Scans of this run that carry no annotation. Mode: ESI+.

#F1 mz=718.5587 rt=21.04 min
m_z = np.array([133.086, 184.073, 134.089, 177.112, 178.115, 90.063, 135.090, 202.107, 131.070, 488.544, 299.116, 534.574, 567.349])
y = np.array([100, 43, 26, 21, 8, 7, 7, 6, 3, 2, 2, 2, 2])

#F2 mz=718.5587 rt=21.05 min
m_z = np.array([505.418, 504.436, 503.442, 701.476, 184.078, 700.307, 417.430, 577.519, 416.473, 177.106, 265.245])
y = np.array([100, 76, 26, 24, 4, 3, 3, 3, 3, 3, 2])

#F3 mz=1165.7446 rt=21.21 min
m_z = np.array([864.691, 1033.913, 750.698, 982.842, 581.546, 467.443, 951.828, 668.616, 782.753, 868.721, 385.388, 499.397, 298.235, 585.590, 699.592, 367.402, 1147.972, 285.204, 1104.952, 650.609, 808.801, 878.778, 768.739, 345.345, 595.642, 567.336, 946.801])
y = np.array([100, 92, 88, 71, 69, 58, 56, 52, 49, 31, 28, 23, 18, 12, 8, 5, 5, 4, 4, 4, 3, 3, 3, 2, 2, 2, 2])

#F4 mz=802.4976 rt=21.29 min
m_z = np.array([766.663, 501.504, 767.736, 736.690, 385.374, 740.011, 184.041, 702.623, 784.799, 502.505, 786.726, 589.401, 587.289, 617.793, 585.612, 759.392, 743.648, 733.061, 219.157, 459.353, 345.685, 515.389, 737.873, 467.345, 173.080, 430.467, 771.553, 746.660])
y = np.array([100, 40, 10, 7, 6, 6, 5, 5, 5, 4, 4, 4, 4, 3, 3, 3, 3, 3, 3, 3, 2, 2, 2, 2, 2, 2, 2, 2])

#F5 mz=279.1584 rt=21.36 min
m_z = np.array([205.113, 261.307, 149.025, 218.982, 123.082, 167.080, 177.008, 165.211])
y = np.array([100, 29, 26, 11, 6, 5, 4, 2])

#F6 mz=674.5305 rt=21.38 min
m_z = np.array([461.396, 460.423, 459.434, 657.607, 177.059, 416.509, 656.497, 417.450, 354.340, 266.247, 372.361, 371.377])
y = np.array([100, 82, 30, 30, 5, 3, 3, 3, 2, 2, 2, 2])

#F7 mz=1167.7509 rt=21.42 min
m_z = np.array([1035.834, 752.741, 953.847, 866.721, 751.714, 582.622, 784.662, 984.740, 865.766, 468.451, 581.504, 952.815, 583.499, 783.737, 670.742, 669.565, 668.507, 880.763, 298.149, 869.721, 1068.103, 870.637, 1149.927, 882.964, 912.784, 1161.396, 500.422, 980.966])
y = np.array([100, 100, 98, 81, 78, 75, 69, 66, 52, 47, 42, 41, 40, 39, 36, 27, 23, 22, 22, 22, 21, 20, 15, 15, 11, 11, 10, 9])

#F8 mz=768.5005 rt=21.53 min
m_z = np.array([627.657, 453.441, 721.609, 481.524, 571.518, 399.331, 371.348, 693.583, 184.100, 599.636, 404.702, 202.073, 750.642, 709.798, 526.457, 454.445, 736.727, 316.272, 324.330, 729.425, 725.609, 344.269, 625.313, 572.478, 467.449, 273.739, 485.374, 527.553])
y = np.array([100, 62, 44, 37, 36, 28, 23, 15, 13, 12, 8, 7, 6, 6, 6, 5, 5, 4, 4, 4, 3, 3, 3, 3, 3, 3, 3, 3])

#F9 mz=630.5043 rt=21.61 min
m_z = np.array([133.086, 134.089, 177.112, 417.259, 416.257, 178.116, 135.090, 90.063, 221.139, 415.258, 131.070, 179.117, 222.140, 373.231, 372.234, 91.063, 522.058, 478.150])
y = np.array([100, 34, 31, 17, 16, 12, 9, 7, 6, 5, 3, 3, 3, 3, 2, 2, 2, 2])

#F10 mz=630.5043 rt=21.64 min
m_z = np.array([417.327, 416.306, 613.581, 415.321, 612.727, 177.076, 329.296, 630.504, 611.840, 372.402, 133.074])
y = np.array([100, 88, 43, 32, 11, 4, 3, 3, 3, 3, 2])

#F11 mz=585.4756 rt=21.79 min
m_z = np.array([372.304, 371.298, 568.442, 477.971, 477.278, 535.016, 433.806, 376.659, 377.334, 177.017, 327.248])
y = np.array([100, 84, 38, 8, 7, 6, 5, 5, 3, 3, 2])

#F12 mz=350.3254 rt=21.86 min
m_z = np.array([333.351, 332.335, 315.247, 196.113, 308.292, 290.986, 226.125, 198.152, 306.284, 252.196, 294.183, 292.187, 250.988, 213.105, 82.029, 145.165, 236.937, 151.082, 309.862, 217.240, 120.030, 135.008, 212.196, 254.281, 220.272, 334.680])
y = np.array([100, 71, 34, 17, 16, 11, 11, 10, 9, 9, 7, 7, 6, 5, 5, 5, 5, 5, 4, 4, 3, 3, 3, 3, 3, 2])

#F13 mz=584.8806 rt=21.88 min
m_z = np.array([133.086, 371.227, 177.112, 476.818, 477.320, 216.123, 327.201, 221.138, 283.175, 376.268, 239.149, 533.833, 123.117, 584.882, 534.334, 335.229, 476.316, 376.770, 184.170, 426.774, 131.070, 265.165])
y = np.array([100, 41, 37, 8, 7, 7, 7, 6, 5, 4, 3, 3, 3, 3, 3, 3, 2, 2, 2, 2, 2, 2])

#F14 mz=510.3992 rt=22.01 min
m_z = np.array([279.090, 475.394, 297.142, 493.472, 311.221, 492.394, 191.095, 146.995, 465.507, 177.076, 476.037, 504.494, 184.135])
y = np.array([100, 79, 29, 26, 23, 11, 10, 4, 4, 3, 2, 2, 2])

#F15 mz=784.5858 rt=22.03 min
m_z = np.array([184.008, 725.677, 767.216, 599.698, 724.568, 767.839, 601.737, 766.075, 775.286, 726.774, 674.881, 734.555, 630.773, 186.230, 320.230, 693.816, 580.972, 235.057, 722.465, 690.717, 705.460, 309.325, 452.192, 411.113, 703.713, 519.401, 695.724])
y = np.array([100, 35, 14, 9, 8, 7, 5, 5, 4, 4, 4, 3, 3, 3, 3, 3, 3, 2, 2, 2, 2, 2, 2, 2, 2, 2, 2])

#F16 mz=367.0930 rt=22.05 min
m_z = np.array([309.047, 340.131, 307.151, 293.342, 350.375, 139.097, 159.100, 137.114, 127.118, 205.108, 271.215, 290.217, 307.981, 324.285, 111.007, 219.154, 237.171, 267.248, 104.102, 279.257, 297.351, 325.215])
y = np.array([100, 36, 15, 11, 7, 5, 5, 5, 4, 4, 4, 3, 3, 3, 3, 3, 2, 2, 2, 2, 2, 2])

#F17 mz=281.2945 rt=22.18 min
m_z = np.array([263.238, 264.296, 246.295, 245.257, 169.143, 211.163, 205.225, 151.084, 147.174, 179.209, 157.173, 189.221, 239.206, 105.004, 223.029, 183.156, 161.050, 135.053, 166.159, 217.252, 185.174, 133.077, 187.173, 238.156, 149.081, 96.135, 265.322, 191.177])
y = np.array([100, 57, 40, 17, 11, 9, 8, 7, 7, 7, 6, 5, 5, 5, 5, 5, 4, 4, 4, 4, 3, 3, 3, 3, 3, 3, 3, 3])

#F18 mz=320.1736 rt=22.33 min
m_z = np.array([303.317, 305.317, 151.080, 133.160, 215.022, 260.170, 285.345, 264.139, 164.174, 257.252, 152.119, 231.931, 210.177, 261.226, 185.173, 261.980, 277.986, 179.086, 203.252, 220.137, 158.050, 279.195, 277.121, 244.210, 160.010])
y = np.array([100, 88, 43, 39, 33, 33, 32, 30, 28, 26, 24, 19, 18, 18, 16, 15, 15, 14, 13, 10, 9, 8, 7, 7, 6])

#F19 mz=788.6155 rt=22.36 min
m_z = np.array([603.618, 184.011, 729.547, 730.497, 185.029, 771.712, 770.829, 605.647, 788.609, 756.854, 611.964, 773.696, 728.222, 481.939, 644.565, 654.605, 752.635, 486.850, 474.255, 758.039, 642.499, 604.613, 307.267])
y = np.array([100, 66, 33, 10, 8, 7, 5, 4, 4, 3, 3, 3, 3, 3, 3, 3, 2, 2, 2, 2, 2, 2, 2])

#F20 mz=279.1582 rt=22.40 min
m_z = np.array([205.013, 148.917, 261.266, 262.256, 243.250, 185.052, 251.219, 263.098, 167.084, 233.295, 244.302, 191.110, 165.135])
y = np.array([100, 31, 29, 7, 7, 6, 5, 5, 5, 5, 3, 2, 2])

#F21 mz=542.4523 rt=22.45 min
m_z = np.array([133.086, 329.207, 328.205, 134.089, 177.112, 327.202, 90.063, 283.263, 135.090, 178.114, 284.177, 185.117, 179.117, 285.185, 283.174, 138.150, 241.176, 151.813, 187.903, 374.374, 227.826, 458.992, 412.433, 127.152])
y = np.array([100, 43, 37, 29, 21, 15, 14, 14, 13, 11, 8, 5, 5, 4, 4, 4, 4, 4, 4, 4, 4, 4, 4, 3])

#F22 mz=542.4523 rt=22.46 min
m_z = np.array([525.500, 329.230, 328.234, 327.262, 524.494, 507.463, 283.299, 472.330, 132.939, 417.695])
y = np.array([100, 59, 56, 23, 17, 8, 4, 2, 2, 2])

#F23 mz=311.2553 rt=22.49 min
m_z = np.array([293.301, 275.283, 279.343, 265.236, 233.191, 165.173, 135.163, 81.026, 283.321, 177.215, 251.240, 249.305, 269.307, 167.187, 179.141, 137.075, 267.172, 252.174, 140.158, 227.270, 215.197, 238.195, 297.971, 294.211, 195.245, 247.264, 239.236, 147.176])
y = np.array([100, 50, 36, 28, 21, 18, 17, 15, 14, 12, 10, 10, 8, 7, 7, 6, 6, 6, 6, 5, 5, 4, 4, 4, 4, 4, 3, 3])

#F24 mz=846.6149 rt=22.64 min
m_z = np.array([829.727, 283.286, 661.877, 828.631, 415.391, 741.683, 309.136, 759.547, 740.275, 785.700, 449.464, 803.681, 547.541, 674.435])
y = np.array([100, 72, 34, 9, 8, 4, 3, 3, 3, 2, 2, 2, 2, 2])

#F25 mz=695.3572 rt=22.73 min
m_z = np.array([686.906, 659.600, 677.782, 459.856, 597.731, 639.408, 635.526, 608.781, 619.685, 396.047, 507.444, 521.781, 621.427, 660.532, 449.485, 641.539, 667.576, 554.803, 665.181, 645.708, 676.585, 545.389, 493.566, 356.360, 623.383, 686.135, 437.378, 581.458])
y = np.array([100, 58, 50, 36, 35, 35, 33, 33, 31, 29, 26, 23, 20, 19, 19, 19, 19, 19, 18, 18, 17, 16, 16, 15, 15, 14, 13, 12])

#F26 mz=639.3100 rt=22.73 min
m_z = np.array([583.248, 527.185, 582.245, 639.311, 526.183, 394.089, 395.091, 393.086, 338.026, 337.023, 471.123, 525.179])
y = np.array([100, 32, 22, 16, 14, 7, 7, 4, 4, 3, 3, 2])

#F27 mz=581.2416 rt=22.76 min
m_z = np.array([337.024, 525.181, 393.087, 469.119, 581.244, 147.117, 239.047, 526.185, 394.091, 338.028, 470.122, 295.110, 413.056, 227.048, 141.070, 163.016, 189.164, 175.016, 283.110, 161.133, 148.120])
y = np.array([100, 79, 78, 45, 35, 23, 22, 20, 11, 10, 9, 6, 6, 5, 4, 4, 3, 3, 3, 2, 2])

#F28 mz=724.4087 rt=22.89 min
m_z = np.array([364.282, 361.410, 626.692, 637.488, 706.710, 694.642, 638.370, 365.061, 599.660, 600.682, 383.375, 716.128, 474.581, 583.679, 565.847, 707.541, 477.441, 177.929, 434.253, 659.523, 692.850, 291.841, 715.381, 369.451, 521.671, 591.234, 688.609, 660.439])
y = np.array([100, 29, 12, 12, 11, 9, 7, 7, 6, 5, 4, 4, 4, 3, 3, 3, 3, 3, 3, 3, 3, 2, 2, 2, 2, 2, 2, 2])

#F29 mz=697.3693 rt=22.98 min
m_z = np.array([581.243, 637.304, 659.288, 525.175, 660.293, 577.515, 599.507, 582.244, 240.879, 143.830, 303.272, 106.135, 470.546, 344.419, 561.596, 188.903, 195.051, 381.911, 386.199, 449.334, 116.082, 205.954])
y = np.array([100, 79, 28, 12, 9, 6, 5, 4, 3, 3, 3, 3, 3, 3, 3, 3, 3, 3, 3, 2, 2, 2])

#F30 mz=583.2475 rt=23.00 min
m_z = np.array([583.248, 527.185, 526.183, 395.091, 394.089, 471.123, 393.086, 338.027, 339.027, 337.024, 470.120, 525.176])
y = np.array([100, 44, 12, 7, 6, 3, 3, 3, 2, 2, 2, 1])

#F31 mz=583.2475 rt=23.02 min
m_z = np.array([527.246, 526.288, 525.383])
y = np.array([100, 62, 10])

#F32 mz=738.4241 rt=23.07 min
m_z = np.array([720.396, 659.612, 637.447, 682.413, 681.423, 721.103, 378.388, 708.224, 668.995, 709.377, 679.499, 728.742, 730.259, 722.134, 703.728, 552.810, 560.682, 702.890, 662.487, 690.478, 242.170, 511.327, 588.496, 587.626, 644.415, 638.567, 284.343, 575.669])
y = np.array([100, 66, 54, 41, 41, 38, 34, 30, 26, 23, 22, 20, 20, 19, 18, 17, 17, 16, 15, 15, 15, 14, 13, 13, 13, 12, 11, 10])

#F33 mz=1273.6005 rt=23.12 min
m_z = np.array([637.378, 581.323, 525.317, 469.187])
y = np.array([100, 45, 18, 3])

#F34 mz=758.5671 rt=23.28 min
m_z = np.array([183.979, 741.632, 283.246, 699.383, 740.943, 700.439, 659.528, 730.657, 503.239])
y = np.array([100, 23, 21, 7, 7, 3, 2, 2, 2])

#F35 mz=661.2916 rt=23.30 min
m_z = np.array([643.528, 653.307, 585.332, 601.261, 476.287, 611.457, 382.819, 659.496, 547.601, 391.351, 644.588, 392.186, 510.526, 326.264, 636.542, 237.150, 630.497, 526.276, 603.439, 642.645, 366.947, 476.899, 504.516, 633.624, 638.389, 589.499, 570.436, 571.437])
y = np.array([100, 71, 68, 54, 41, 29, 28, 27, 25, 25, 25, 25, 24, 23, 23, 22, 22, 22, 21, 21, 20, 19, 18, 18, 18, 18, 17, 17])

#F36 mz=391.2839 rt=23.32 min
m_z = np.array([148.991, 279.095, 166.995, 373.459, 113.001, 251.026, 195.173, 337.379, 261.175, 71.080, 363.361, 333.357, 331.111, 379.008, 211.080, 345.347, 277.220, 307.205, 375.229, 317.359])
y = np.array([100, 94, 34, 24, 21, 21, 11, 10, 10, 8, 5, 5, 3, 3, 2, 2, 2, 2, 2, 2])

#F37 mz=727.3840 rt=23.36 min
m_z = np.array([669.331, 613.268, 369.182, 557.205, 727.388, 313.120, 364.155, 499.564, 612.230, 234.108, 121.968])
y = np.array([100, 73, 27, 20, 6, 3, 2, 2, 2, 2, 2])

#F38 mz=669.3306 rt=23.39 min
m_z = np.array([369.183, 613.269, 557.206, 669.331, 313.120, 181.026, 283.109, 245.094, 501.144, 383.198, 339.172, 353.188, 227.047, 189.031, 614.278])
y = np.array([100, 99, 55, 47, 29, 17, 12, 8, 4, 4, 3, 3, 3, 3, 2])

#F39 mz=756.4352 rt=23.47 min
m_z = np.array([184.073, 669.330, 613.268, 146.982, 573.483, 551.496, 369.183, 697.485, 653.826, 451.815, 118.917, 574.388, 670.607, 289.833, 710.878, 685.409, 303.162, 165.157, 486.856, 325.839, 238.794, 478.465, 117.948, 241.846, 292.187, 241.831, 92.968])
y = np.array([100, 16, 14, 12, 7, 6, 5, 4, 3, 3, 3, 3, 3, 3, 3, 3, 3, 3, 3, 3, 3, 3, 3, 2, 2, 2, 2])

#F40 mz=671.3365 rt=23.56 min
m_z = np.array([615.274, 671.338, 370.186, 559.212, 371.188, 614.272, 283.263, 369.183, 558.210, 284.266, 314.123, 313.121, 181.026, 283.110, 284.111, 315.125, 245.093])
y = np.array([100, 88, 37, 31, 29, 27, 23, 22, 13, 13, 9, 5, 5, 3, 3, 3, 2])

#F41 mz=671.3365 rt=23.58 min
m_z = np.array([654.549, 615.360, 653.621, 283.222, 284.225, 614.391, 559.278, 652.961, 370.296, 371.243, 558.307, 416.400])
y = np.array([100, 51, 39, 39, 31, 17, 4, 4, 3, 3, 2, 2])

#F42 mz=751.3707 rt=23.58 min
m_z = np.array([369.182, 309.124, 545.206, 181.026, 327.135, 177.031, 365.187, 751.377, 383.197, 113.059, 313.119, 295.110, 695.311, 184.074])
y = np.array([100, 46, 22, 19, 13, 9, 8, 8, 7, 6, 5, 5, 4, 2])

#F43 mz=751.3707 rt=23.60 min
m_z = np.array([545.329, 695.561, 369.290, 309.203, 365.253, 669.573, 719.552, 723.608, 733.670, 627.802, 691.441, 390.459, 391.455, 692.727, 626.875, 181.152, 329.387, 671.356, 509.397, 653.694, 611.533, 680.389, 621.552, 694.749, 619.466, 713.523, 697.794])
y = np.array([100, 78, 71, 69, 45, 18, 16, 11, 9, 6, 6, 6, 5, 5, 4, 4, 3, 3, 3, 3, 3, 3, 2, 2, 2, 2, 2])

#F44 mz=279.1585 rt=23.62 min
m_z = np.array([205.049, 149.053, 185.106, 261.295, 197.208, 237.093, 219.241, 123.111, 223.206, 95.092, 137.083, 262.166, 231.251, 167.053, 215.109, 181.187])
y = np.array([100, 37, 35, 35, 6, 5, 5, 4, 4, 4, 3, 3, 2, 2, 2, 2])

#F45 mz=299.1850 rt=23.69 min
m_z = np.array([299.185, 217.107, 235.118, 151.024, 233.102, 135.029, 167.019, 153.039, 169.035, 251.114, 284.172])
y = np.array([100, 65, 53, 27, 21, 18, 11, 5, 5, 3, 2])

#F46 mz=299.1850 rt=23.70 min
m_z = np.array([217.113, 235.182, 233.058, 281.297, 253.253, 167.106, 267.321, 282.242, 241.106, 215.186, 135.040, 284.281, 257.209, 199.133, 271.322, 238.982])
y = np.array([100, 19, 11, 9, 5, 4, 4, 3, 3, 2, 2, 2, 2, 2, 2, 2])

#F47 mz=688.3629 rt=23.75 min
m_z = np.array([671.477, 670.660, 584.465, 184.018, 473.783, 371.085, 547.446, 622.843, 646.320, 503.402, 595.561, 673.500, 657.514, 564.794, 652.386, 598.838, 555.748, 344.181, 331.318, 656.722, 486.757, 433.659, 415.413, 505.600, 629.688, 630.515, 327.236, 611.979])
y = np.array([100, 23, 14, 14, 12, 12, 11, 9, 9, 8, 8, 7, 6, 6, 6, 6, 6, 5, 5, 5, 5, 5, 5, 4, 4, 4, 4, 4])

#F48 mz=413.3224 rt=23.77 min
m_z = np.array([413.323, 301.141, 227.045, 141.069, 159.079, 270.164, 250.721, 239.045, 183.136, 345.099, 294.210, 205.789, 109.047, 238.016, 171.129, 209.754, 95.083])
y = np.array([100, 4, 1, 1, 1, 1, 1, 1, 1, 1, 1, 1, 1, 1, 1, 1, 1])

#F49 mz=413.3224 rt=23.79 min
m_z = np.array([325.285, 311.376, 265.176, 371.368, 291.232, 378.431, 341.385, 313.163, 355.301, 396.387, 316.199, 337.114, 353.264, 315.151, 377.297, 159.119, 381.399, 129.039, 147.068, 354.026, 261.202, 273.313, 307.288, 317.242, 219.103, 185.193, 369.283, 359.438])
y = np.array([100, 97, 96, 81, 76, 73, 71, 68, 65, 62, 61, 60, 59, 59, 58, 56, 56, 53, 51, 47, 44, 43, 41, 41, 41, 37, 36, 34])

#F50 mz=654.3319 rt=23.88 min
m_z = np.array([637.449, 283.266, 609.551, 636.581, 638.110, 645.629, 547.220, 594.418, 382.328, 415.459, 469.549, 548.243, 434.135, 596.637])
y = np.array([100, 67, 51, 4, 3, 3, 3, 2, 2, 2, 2, 2, 2, 2])

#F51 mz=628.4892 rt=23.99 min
m_z = np.array([284.266, 283.263, 285.269, 133.086, 134.089, 177.112])
y = np.array([100, 94, 70, 14, 4, 3])

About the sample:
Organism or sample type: Papio anubis
Acquired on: LTQ Orbitrap Velos (Thermo Scientific)
Material: fetal cardiac tissue
Study: MetaboLights MTBLS426 - GNPS Sexual dimorphism in the fetal cardiac response to maternal nutrient restriction.
